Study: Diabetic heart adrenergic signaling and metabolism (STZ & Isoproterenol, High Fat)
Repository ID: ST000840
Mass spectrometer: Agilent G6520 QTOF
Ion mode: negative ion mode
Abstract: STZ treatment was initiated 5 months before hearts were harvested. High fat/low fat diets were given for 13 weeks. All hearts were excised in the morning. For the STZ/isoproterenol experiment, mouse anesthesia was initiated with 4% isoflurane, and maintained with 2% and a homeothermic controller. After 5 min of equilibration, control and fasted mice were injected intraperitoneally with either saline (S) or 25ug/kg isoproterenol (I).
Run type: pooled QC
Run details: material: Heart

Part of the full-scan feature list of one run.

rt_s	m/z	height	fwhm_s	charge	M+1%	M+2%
146	284.253	2.7e3	8	-	-	-
146	495.210	2.7e3	8	-	-	-
146	551.290	2.7e3	6	-	-	-
146	952.535	2.7e3	7	1	59	-
146	1151.676	2.2e3	4	1	47	-
146	632.332	2.0e3	9	-	-	-
146	1014.549	2.0e3	5	-	-	-
146	251.189	1.9e3	6	-	-	-
146	225.173	1.8e3	5	-	-	-
146	966.547	1.8e3	6	-	-	-
146	543.300	1.6e3	10	-	-	-
146	242.069	1.5e3	10	-	-	-
146	485.244	1.4e3	13	-	-	-
146	678.328	1.4e3	8	-	-	-
146	472.192	1.3e3	6	-	-	-
146	299.245	1.2e3	5	-	-	-
146	804.560	1.2e3	5	-	-	-
146	994.583	1.1e3	5	-	-	-
146	613.312	1.1e3	4	-	-	-
146	476.292	9.8e2	6	-	-	-
147	928.534	4.2e3	7	1	49	-
147	518.300	4.1e3	7	-	-	-
147	990.547	3.7e3	6	1	71	-
147	570.325	3.6e3	7	1	32	-
147	500.337	3.6e3	5	-	-	-
147	576.305	3.6e3	8	-	-	-
147	224.057	3.4e3	9	-	-	-
147	1018.579	3.4e3	5	1	57	-
147	569.341	3.2e3	7	-	-	-
147	1103.669	3.1e3	6	1	57	-
147	520.316	2.9e3	7	-	-	-
147	498.322	2.8e3	5	-	-	-
147	817.609	2.3e3	19	-	-	-
147	954.550	2.1e3	7	1	53	-
147	838.527	1.9e3	12	1	56	-
147	271.214	1.7e3	6	-	-	-
147	944.566	1.6e3	7	1	52	-
147	489.215	1.4e3	7	-	-	-
147	419.240	1.3e3	8	-	-	-
147	487.194	1.1e3	6	-	-	-
